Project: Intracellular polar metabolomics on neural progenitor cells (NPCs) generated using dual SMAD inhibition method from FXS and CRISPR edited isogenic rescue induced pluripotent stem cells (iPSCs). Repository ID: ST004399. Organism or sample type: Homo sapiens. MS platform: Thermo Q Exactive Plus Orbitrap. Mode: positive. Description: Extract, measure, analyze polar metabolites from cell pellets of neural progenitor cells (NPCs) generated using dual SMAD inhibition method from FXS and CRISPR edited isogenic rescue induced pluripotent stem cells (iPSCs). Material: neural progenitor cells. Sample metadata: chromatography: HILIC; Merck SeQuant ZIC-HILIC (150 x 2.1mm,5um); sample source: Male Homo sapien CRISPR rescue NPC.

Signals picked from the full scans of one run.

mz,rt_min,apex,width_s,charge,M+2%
132.056,1.40,4.4e4,20,-,-
223.064,1.40,4.1e4,26,-,-
127.087,1.42,6.0e5,23,-,-
388.341,1.42,4.2e4,16,-,-
156.102,1.42,4.0e4,9,-,-
100.051,1.44,5.8e4,88,-,-
245.113,1.44,4.6e4,9,-,-
240.113,1.47,7.3e4,14,-,-
259.190,1.47,5.9e4,84,-,-
82.066,1.47,5.8e4,30,-,-
205.108,1.47,5.6e4,14,-,-
206.129,1.47,5.5e4,29,-,-
228.134,1.47,5.4e4,10,-,-
157.061,1.47,5.2e4,14,-,-
237.123,1.47,4.6e4,27,-,-
136.097,1.47,4.5e4,14,-,-
149.107,1.47,4.1e4,13,-,-
210.196,1.49,8.0e4,35,-,-
136.067,1.49,6.7e4,9,-,-
142.105,1.49,5.5e4,26,-,-
193.083,1.49,5.3e4,20,-,-
175.108,1.49,5.3e4,19,-,-
119.118,1.49,5.3e4,42,-,-
310.114,1.49,5.0e4,32,-,-
179.119,1.49,4.7e4,23,-,-
180.065,1.49,4.5e4,10,-,-
137.071,1.52,2.3e5,56,-,-
196.108,1.52,6.1e4,25,-,-
235.107,1.52,4.2e4,17,-,-
91.055,1.54,3.5e5,25,-,-
187.144,1.54,6.8e4,63,-,-
207.113,1.54,6.0e4,65,-,-
281.116,1.54,5.8e4,16,-,-
122.060,1.54,5.6e4,87,-,-
174.103,1.54,4.5e4,33,-,-
199.083,1.54,4.4e4,14,-,-
193.002,1.56,5.8e4,19,-,-
453.209,1.56,5.7e4,22,-,-
164.070,1.56,5.6e4,10,-,-
332.331,1.56,5.3e4,19,-,-
123.067,1.56,5.3e4,82,-,-
225.087,1.56,4.6e4,13,-,-
97.040,1.56,4.4e4,22,-,-
224.139,1.56,4.3e4,13,-,-
139.988,1.56,4.3e4,10,-,-
121.040,1.56,4.1e4,14,-,-
183.076,1.59,6.7e4,26,-,-
130.106,1.59,4.9e4,17,-,-
432.279,1.59,4.7e4,13,-,-
208.133,1.59,4.7e4,13,-,-
226.107,1.59,3.8e4,10,-,-
129.139,1.59,3.5e4,10,-,-
126.103,1.61,4.1e5,45,-,-
112.040,1.61,1.9e5,81,-,-
178.133,1.61,1.1e5,32,-,-
136.067,1.61,7.0e4,12,-,-
164.067,1.61,6.0e4,27,-,-
181.108,1.61,5.8e4,65,-,-
174.077,1.61,5.5e4,9,-,-
120.081,1.61,5.5e4,12,-,-
230.102,1.61,5.0e4,52,-,-
118.091,1.64,9.9e4,14,-,-
239.248,1.64,6.0e4,38,-,-
170.092,1.64,5.5e4,20,-,-
106.053,1.64,5.3e4,13,-,-
203.081,1.64,5.1e4,17,-,-
191.092,1.64,4.5e4,10,-,-
168.149,1.64,4.3e4,14,-,-
113.060,1.64,3.9e4,10,-,-
238.199,1.66,1.6e5,36,-,-
137.107,1.66,7.7e4,65,-,-
172.169,1.66,3.6e4,12,-,-
91.055,1.69,3.2e5,9,-,-
130.123,1.69,3.2e5,84,-,-
199.217,1.69,1.5e5,20,-,-
168.066,1.69,1.3e5,13,-,-
118.083,1.69,1.2e5,52,-,-
225.131,1.69,9.8e4,53,-,-
208.022,1.69,9.4e4,33,-,-
178.129,1.69,9.3e4,29,-,-
178.131,1.69,8.5e4,43,-,-
198.149,1.69,7.1e4,87,-,-
160.076,1.69,6.9e4,36,-,-
161.128,1.69,4.7e4,14,-,-
127.087,1.71,6.4e5,12,-,-
136.067,1.71,6.4e4,7,-,-
182.165,1.71,6.0e4,17,-,-
122.086,1.71,5.7e4,10,-,-
104.037,1.71,4.5e4,10,-,-
211.180,1.73,1.3e5,40,-,-
339.311,1.73,1.3e5,26,-,-
182.190,1.73,7.3e4,49,-,-
248.113,1.73,4.6e4,19,-,-
337.273,1.76,4.3e5,7,-,-
775.547,1.76,4.2e5,7,1,-
365.304,1.76,3.1e5,7,-,-
797.528,1.76,2.1e5,7,-,-
204.138,1.76,1.4e5,61,-,-
122.077,1.76,7.6e4,43,-,-
577.518,1.78,6.7e5,7,1,-
311.258,1.78,3.0e5,10,-,-
313.273,1.78,2.0e5,9,-,-
222.116,1.78,2.0e5,11,-,-
363.289,1.78,1.7e5,7,-,-
749.532,1.78,1.6e5,6,-,-
280.121,1.78,9.5e4,6,-,-
771.514,1.78,8.3e4,9,-,-
603.534,1.81,6.3e5,9,1,-
762.527,1.81,5.8e5,7,1,-
904.589,1.81,5.3e5,9,1,-
629.550,1.81,4.8e5,9,1,-
625.518,1.81,4.4e5,9,1,-
814.558,1.81,3.9e5,9,1,-
812.542,1.81,3.7e5,9,1,-
902.574,1.81,2.9e5,9,1,-
816.573,1.81,2.9e5,7,1,-
601.518,1.81,2.8e5,6,1,-
887.562,1.81,2.3e5,6,-,-
840.573,1.81,2.3e5,9,-,-
575.503,1.81,2.1e5,9,1,-
801.552,1.81,2.0e5,6,-,-
838.559,1.81,2.0e5,9,-,-
842.587,1.81,1.5e5,6,-,-
605.549,1.81,1.2e5,6,-,-
750.541,1.83,6.7e5,10,1,-
742.537,1.83,6.0e5,9,1,-
724.527,1.83,5.2e5,9,1,-
429.372,1.83,4.6e5,7,-,-
760.511,1.83,4.6e5,16,1,-
786.525,1.83,2.7e5,16,1,-
84.396,1.83,2.5e5,10,-,-
708.511,1.83,2.4e5,7,1,-
490.425,1.83,2.3e5,6,-,-
826.589,1.83,2.2e5,7,2,-
726.540,1.83,2.2e5,10,-,-
538.519,1.83,2.1e5,10,-,-
81.505,1.83,2.0e5,9,-,-
219.174,1.83,1.9e5,6,-,-
880.588,1.83,1.8e5,6,-,-
689.482,1.83,1.5e5,10,3,-
718.499,1.83,1.3e5,10,3,-
344.261,1.83,1.3e5,6,-,-
772.583,1.83,1.2e5,11,-,-
804.573,1.83,1.2e5,7,2,-
718.537,1.85,4.9e5,10,-,-
752.557,1.85,4.5e5,9,1,-
958.666,1.85,3.7e5,7,2,-
936.652,1.85,3.7e5,9,2,-
836.615,1.85,3.5e5,9,1,-
892.626,1.85,3.3e5,9,2,-
870.613,1.85,2.9e5,9,2,-
796.619,1.85,2.7e5,10,-,-
703.823,1.85,2.7e5,9,3,-
770.566,1.85,2.6e5,11,-,-
980.679,1.85,2.5e5,9,2,-
848.600,1.85,2.5e5,9,2,-
728.558,1.85,2.3e5,10,-,-
754.574,1.85,2.0e5,16,-,-
740.521,1.85,1.9e5,7,-,-
798.537,1.85,1.8e5,10,1,-
747.850,1.85,1.7e5,9,3,-
654.331,1.85,1.4e5,7,-,-
87.511,1.88,6.0e5,11,-,-
84.396,1.88,5.0e5,10,-,-
772.620,1.88,4.2e5,14,1,-
838.630,1.88,3.8e5,13,1,-
770.604,1.88,3.6e5,14,1,-
914.639,1.88,3.1e5,10,2,-
780.551,1.88,2.9e5,13,1,-
754.536,1.88,2.6e5,13,1,-
84.732,1.88,2.2e5,13,-,-
794.605,1.88,2.1e5,14,1,-
733.175,1.88,2.0e5,7,-,-
834.599,1.88,2.0e5,6,-,-
369.351,1.88,1.7e5,9,-,-
466.175,1.88,1.6e5,9,-,-
87.287,1.88,1.5e5,9,-,-
87.510,1.88,1.3e5,10,-,-
190.144,1.88,1.1e5,10,-,-
84.508,1.90,5.1e5,17,-,-
81.506,1.90,4.7e5,11,-,-
98.984,1.90,3.1e5,14,-,-
293.191,1.90,3.0e5,10,2,-
81.393,1.90,2.7e5,13,-,-
81.618,1.90,1.7e5,14,-,-
78.504,1.90,1.7e5,13,-,-
728.522,1.90,1.6e5,10,-,-
81.170,1.90,1.5e5,11,-,-
798.634,1.90,9.3e4,10,-,-
444.332,1.92,4.8e5,10,-,-
87.398,1.92,3.2e5,14,-,-
84.284,1.92,3.0e5,13,-,-
125.000,1.92,2.8e5,20,-,-
768.589,1.92,2.3e5,13,-,-
747.570,1.92,2.2e5,11,-,-
765.496,1.92,1.5e5,10,-,-
692.559,1.92,1.3e5,10,-,-
774.563,1.92,9.2e4,9,-,-
776.579,1.95,5.1e5,13,-,-
678.506,1.95,3.9e5,13,1,-
400.305,1.95,3.6e5,10,-,-
742.573,1.95,2.4e5,9,-,-
421.317,1.95,2.2e5,7,-,-
488.358,1.95,2.0e5,10,-,-
758.496,1.95,1.9e5,11,-,-
415.211,1.97,4.9e5,10,-,-
118.065,1.97,3.9e5,9,-,-
356.279,1.97,3.7e5,10,-,-
246.152,1.97,2.5e5,7,-,-
267.195,1.97,1.6e5,7,-,-
729.562,1.97,1.6e5,13,-,-
330.227,1.97,1.3e5,6,-,-
119.049,2.00,4.6e5,11,-,-
91.055,2.00,3.7e5,16,-,-
209.060,2.00,3.3e5,7,-,-
281.102,2.00,3.1e5,9,-,-
97.065,2.00,3.0e5,10,-,-
369.169,2.00,2.9e5,7,-,-
137.096,2.00,1.6e5,7,-,-
243.183,2.02,6.3e5,9,-,-
123.081,2.02,6.1e5,14,-,-
316.212,2.02,3.8e5,10,-,-
109.101,2.02,2.5e5,10,-,-
119.086,2.02,1.8e5,7,-,-
288.253,2.04,6.0e5,9,-,-
283.117,2.04,5.0e5,10,-,-
675.543,2.04,4.8e5,10,-,-
254.159,2.04,4.0e5,9,-,-
731.605,2.04,3.2e5,27,-,-
87.044,2.04,2.1e5,6,-,-
520.508,2.07,6.2e5,9,1,-
328.232,2.07,5.2e5,9,-,-
331.204,2.07,3.6e5,7,-,-
255.159,2.07,3.5e5,7,-,-
401.159,2.07,3.2e5,6,-,-
403.175,2.07,2.3e5,10,-,-
78.175,2.07,1.9e5,9,-,-
211.133,2.07,1.7e5,6,-,-
502.292,2.09,6.4e5,9,-,-
133.086,2.09,5.8e5,13,-,-
191.127,2.09,5.3e5,9,-,-
619.377,2.09,4.3e5,9,-,-
241.164,2.09,3.8e5,6,-,-
241.178,2.09,3.6e5,7,-,-
161.128,2.09,2.9e5,6,-,-
177.112,2.09,2.9e5,7,-,-
165.112,2.09,2.9e5,7,-,-
464.313,2.09,1.9e5,7,-,-
79.602,2.12,6.4e5,17,-,-
77.157,2.12,6.3e5,17,-,-
511.327,2.12,5.8e5,13,2,-
597.363,2.12,5.1e5,14,2,-
84.494,2.12,4.4e5,13,-,-
720.588,2.12,4.0e5,23,-,-
454.293,2.12,3.7e5,7,-,-
89.060,2.12,3.7e5,26,-,-
74.766,2.12,3.4e5,17,-,-
555.353,2.12,3.0e5,16,-,-
577.366,2.12,2.4e5,13,-,-
77.213,2.14,5.0e5,13,-,-
543.673,2.14,3.8e5,16,-,-
759.953,2.14,2.4e5,9,-,-
524.370,2.14,2.3e5,6,-,-
528.998,2.16,6.1e5,10,-,-
507.644,2.16,5.9e5,16,-,-
392.748,2.16,5.4e5,9,-,-
86.996,2.16,5.2e5,7,-,-
916.566,2.16,4.7e5,13,-,-
89.387,2.16,4.6e5,9,-,-
533.340,2.16,4.5e5,16,-,-
813.682,2.16,4.3e5,24,-,-
86.717,2.16,3.4e5,9,-,-
566.011,2.16,3.2e5,24,-,-
504.319,2.16,3.2e5,10,-,-
595.362,2.16,2.4e5,10,-,-
696.929,2.16,2.3e5,16,-,-
456.771,2.19,6.6e5,11,-,-
357.235,2.19,5.4e5,11,-,-
526.332,2.19,3.6e5,10,-,-
84.607,2.19,3.4e5,14,-,-
81.825,2.19,3.1e5,10,-,-
697.361,2.19,2.8e5,6,-,-
76.934,2.19,2.7e5,10,-,-
91.888,2.19,2.7e5,11,-,-
94.279,2.19,2.0e5,9,-,-
89.498,2.19,2.0e5,9,-,-
468.959,2.21,6.3e5,14,3,-
685.908,2.21,5.8e5,16,2,-
598.356,2.21,5.6e5,16,-,-
801.386,2.21,5.2e5,14,1,-
492.634,2.21,5.0e5,14,-,-
77.269,2.21,5.0e5,9,-,-
74.823,2.21,4.9e5,11,-,-
79.715,2.21,4.8e5,14,-,-
89.443,2.21,4.4e5,6,-,-
91.833,2.21,4.1e5,13,-,-
674.748,2.21,3.8e5,17,-,-
740.954,2.21,3.1e5,13,-,-
742.468,2.21,3.1e5,9,-,-
87.052,2.21,2.8e5,11,-,-
580.687,2.21,2.8e5,17,3,-
729.934,2.23,6.4e5,16,2,-
86.997,2.23,6.3e5,9,-,-
270.191,2.23,6.1e5,9,-,-
89.387,2.23,5.5e5,9,-,-
673.341,2.23,4.7e5,16,-,-
82.161,2.23,4.7e5,13,-,-
717.369,2.23,4.3e5,16,-,-
889.439,2.23,4.1e5,14,-,-
757.360,2.23,3.8e5,20,-,-
761.392,2.23,3.7e5,19,-,-
629.314,2.23,3.4e5,29,-,-
845.412,2.23,3.3e5,19,-,-
477.959,2.23,3.1e5,17,3,-
652.873,2.23,2.9e5,16,-,-
773.961,2.23,2.6e5,13,2,-
959.079,2.23,2.6e5,10,-,-
536.660,2.26,6.6e5,19,3,-
551.335,2.26,5.0e5,20,3,-
72.265,2.26,4.7e5,17,-,-
894.042,2.26,4.7e5,11,-,-
72.377,2.26,4.3e5,13,-,-
499.313,2.26,4.0e5,14,-,-
507.977,2.26,3.8e5,14,-,-
482.306,2.26,3.0e5,9,-,-
79.658,2.26,2.7e5,16,-,-
460.292,2.26,2.6e5,10,-,-
531.816,2.28,6.2e5,10,-,-
300.289,2.28,5.6e5,20,-,-
558.348,2.28,5.2e5,16,-,-
566.346,2.28,4.0e5,17,-,-
552.004,2.28,3.8e5,16,-,-
696.899,2.28,3.7e5,13,-,-
492.969,2.28,3.4e5,21,-,-
282.279,2.28,2.8e5,16,-,-
617.049,2.28,2.7e5,16,-,-
811.486,2.28,2.7e5,11,-,-
602.374,2.28,2.6e5,14,-,-
805.418,2.28,2.4e5,19,-,-
719.412,2.28,2.3e5,16,-,-
516.301,2.31,4.5e5,13,-,-
796.476,2.31,3.5e5,14,3,-
752.453,2.31,3.5e5,10,3,-
770.923,2.31,3.4e5,11,-,-
713.334,2.31,3.3e5,20,-,-
704.886,2.31,3.2e5,16,-,-
737.775,2.31,2.8e5,11,3,-
638.846,2.31,2.6e5,14,-,-
758.364,2.31,2.4e5,10,-,-
472.275,2.31,2.4e5,13,-,-
740.924,2.31,2.4e5,10,-,-
452.277,2.33,6.7e5,13,2,-
707.920,2.33,5.5e5,14,2,-
694.083,2.33,4.2e5,6,-,-
695.092,2.33,3.6e5,11,-,-
620.871,2.33,3.3e5,16,-,-
797.819,2.33,3.3e5,13,3,-
226.180,2.33,3.1e5,9,-,-
842.182,2.33,2.9e5,11,-,-
674.886,2.33,2.7e5,14,2,-
608.846,2.33,2.6e5,11,-,-
541.834,2.35,5.3e5,14,-,-
783.144,2.35,4.2e5,13,-,-
430.264,2.35,3.6e5,31,-,-
767.457,2.35,3.3e5,7,-,-
585.288,2.35,3.3e5,60,-,-
783.814,2.35,2.8e5,11,-,-
723.099,2.35,2.7e5,13,3,-
708.759,2.35,2.7e5,9,-,-
748.911,2.35,2.6e5,26,2,-
660.859,2.35,2.4e5,11,-,-
782.135,2.35,2.2e5,13,-,-
753.793,2.38,5.2e5,11,3,-
724.444,2.38,4.4e5,14,3,-
739.117,2.38,4.1e5,11,-,-
768.468,2.38,3.9e5,11,3,-
182.139,2.38,3.9e5,7,-,-
726.899,2.38,3.4e5,19,2,-
812.494,2.38,2.8e5,9,3,-
709.768,2.38,2.6e5,11,3,-
679.405,2.38,2.4e5,7,-,-
613.358,2.38,1.2e5,6,-,-
578.338,2.40,3.3e5,7,-,-
763.595,2.40,2.0e5,16,-,-
622.364,2.40,1.7e5,6,-,-
666.390,2.40,1.6e5,6,-,-
490.285,2.42,5.0e5,7,-,-
192.159,2.42,5.0e5,9,-,-
534.312,2.42,4.7e5,6,-,-
682.873,2.42,2.3e5,19,-,-
416.248,2.45,6.3e5,40,-,-
368.229,2.45,5.3e5,9,-,-
460.275,2.45,5.1e5,23,-,-
386.238,2.45,3.7e5,54,-,-
504.301,2.45,3.5e5,27,1,-
218.084,2.45,1.8e5,10,-,-
525.230,2.45,1.7e5,33,-,-
569.256,2.45,1.3e5,30,-,-
446.259,2.47,4.4e5,10,-,-
342.212,2.47,3.5e5,76,-,-
